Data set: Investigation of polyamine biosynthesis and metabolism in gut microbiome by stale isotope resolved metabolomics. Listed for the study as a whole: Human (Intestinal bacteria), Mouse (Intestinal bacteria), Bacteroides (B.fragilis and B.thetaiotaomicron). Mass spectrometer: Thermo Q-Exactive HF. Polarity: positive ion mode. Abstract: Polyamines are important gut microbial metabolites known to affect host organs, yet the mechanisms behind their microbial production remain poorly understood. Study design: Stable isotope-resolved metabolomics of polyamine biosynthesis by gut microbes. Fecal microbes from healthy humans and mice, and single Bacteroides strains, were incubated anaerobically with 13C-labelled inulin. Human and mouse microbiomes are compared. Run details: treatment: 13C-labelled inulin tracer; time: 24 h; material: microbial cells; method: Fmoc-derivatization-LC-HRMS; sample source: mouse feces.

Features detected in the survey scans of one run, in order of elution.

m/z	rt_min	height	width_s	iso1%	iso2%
130.1227	3.98	7.6e5	8	-	-
118.0863	3.98	6.1e5	7	-	-
562.2897	3.99	2.5e6	6	29	5
91.0394	3.99	1.8e6	8	-	-
330.1730	3.99	7.5e5	7	41	-
97.1015	4.00	6.3e5	22	-	-
149.0447	4.00	5.8e5	3	-	-
106.9922	4.00	5.2e5	85	-	-
114.0915	4.00	2.9e6	14	-	-
128.1071	4.00	1.2e6	7	10	-
130.1548	4.00	9.9e5	3	-	-
359.6571	4.00	7.1e5	6	50	-
342.6994	4.00	5.7e5	5	35	-
83.0860	4.02	7.8e5	26	-	-
342.2381	4.03	1.3e6	7	-	-
101.0964	4.04	1.7e6	6	-	-
312.1259	4.04	9.7e5	6	-	-
115.0391	4.04	8.7e5	2	-	-
344.2538	4.04	7.1e5	9	20	-
188.0373	4.04	5.4e5	5	-	-
321.9359	4.04	7.7e5	6	-	-
214.9940	4.04	5.6e5	6	6	14
114.0915	4.05	2.7e6	5	-	-
136.0214	4.05	1.9e6	2	-	-
229.1543	4.06	1.4e6	6	15	-
130.1227	4.06	7.4e5	4	-	-
87.0445	4.06	6.7e5	11	-	-
91.0394	4.07	1.8e6	5	-	-
115.0391	4.07	1.2e6	5	7	-
130.1543	4.07	9.9e5	4	-	-
81.0704	4.07	2.3e6	4	-	-
130.0499	4.07	5.7e5	4	-	-
139.1116	4.08	1.4e6	3	-	-
87.0809	4.08	8.3e5	6	-	-
149.0447	4.08	6.3e5	6	-	-
116.0527	4.08	1.7e6	28	-	-
238.1070	4.08	7.0e5	5	-	-
343.7023	4.09	7.3e5	5	-	-
224.0735	4.10	8.6e5	5	14	-
130.1541	4.10	1.1e6	4	-	-
79.0548	4.11	1.8e6	4	-	-
150.0265	4.11	9.5e5	23	-	-
118.0863	4.11	6.5e5	8	-	-
120.0236	4.12	8.8e5	3	-	-
101.0964	4.13	1.7e6	7	-	-
87.0809	4.13	8.6e5	3	-	-
83.0860	4.14	7.1e5	4	-	-
520.3322	4.14	6.9e5	5	-	-
114.0915	4.15	2.7e6	11	-	-
139.1115	4.15	1.5e6	3	-	-
130.1542	4.16	9.5e5	6	-	-
118.0652	4.16	5.8e5	14	-	-
131.1560	4.16	5.4e5	8	-	-
136.0214	4.17	1.8e6	12	-	-
357.7156	4.17	7.3e5	5	25	-
149.9773	4.17	7.2e5	48	-	-
87.0809	4.18	9.2e5	2	-	-
130.1227	4.18	7.9e5	7	-	-
95.0859	4.18	6.7e5	93	-	-
357.2139	4.19	1.6e6	6	-	-
79.0548	4.19	1.9e6	7	-	-
645.3265	4.19	5.4e5	5	32	-
149.0447	4.20	5.8e5	2	-	-
276.1260	4.21	5.8e5	5	12	-
91.0394	4.22	1.8e6	12	5	-
101.0964	4.22	1.7e6	11	-	-
139.1115	4.22	1.3e6	1	-	-
130.1542	4.22	1.0e6	9	-	-
83.0860	4.22	7.2e5	10	-	-
120.0236	4.22	9.0e5	2	-	-
130.1227	4.24	7.5e5	3	12	-
79.0548	4.26	1.8e6	4	-	-
299.0876	4.27	5.7e5	5	-	-
564.3582	4.27	5.4e5	5	23	-
102.1280	4.28	1.9e6	16	-	-
130.1544	4.28	9.6e5	8	-	-
131.1560	4.28	5.9e5	4	-	-
130.1225	4.29	7.6e5	3	-	-
87.0445	4.30	6.0e5	8	-	-
130.1541	4.31	1.0e6	5	-	-
79.0548	4.33	1.9e6	3	-	-
87.0809	4.33	9.3e5	29	-	-
139.1116	4.34	1.5e6	8	-	-
439.2908	4.34	7.1e5	6	-	-
136.0214	4.35	1.9e6	6	-	-
212.1641	4.35	7.9e5	5	15	-
117.0369	4.36	1.1e6	6	-	-
91.0394	4.36	1.8e6	9	-	-
263.9305	4.36	8.3e5	5	21	24
81.0704	4.37	2.4e6	4	-	-
114.0915	4.38	2.8e6	7	-	-
149.0447	4.38	6.1e5	3	-	-
130.1542	4.39	9.2e5	6	-	-
131.1560	4.39	5.5e5	15	-	-
316.1286	4.40	3.4e6	6	17	-
120.0809	4.40	5.2e5	18	-	-
139.1115	4.41	1.4e6	2	-	-
83.0860	4.41	7.8e5	33	-	-
97.1015	4.41	6.6e5	30	-	-
134.0599	4.41	6.1e5	5	-	-
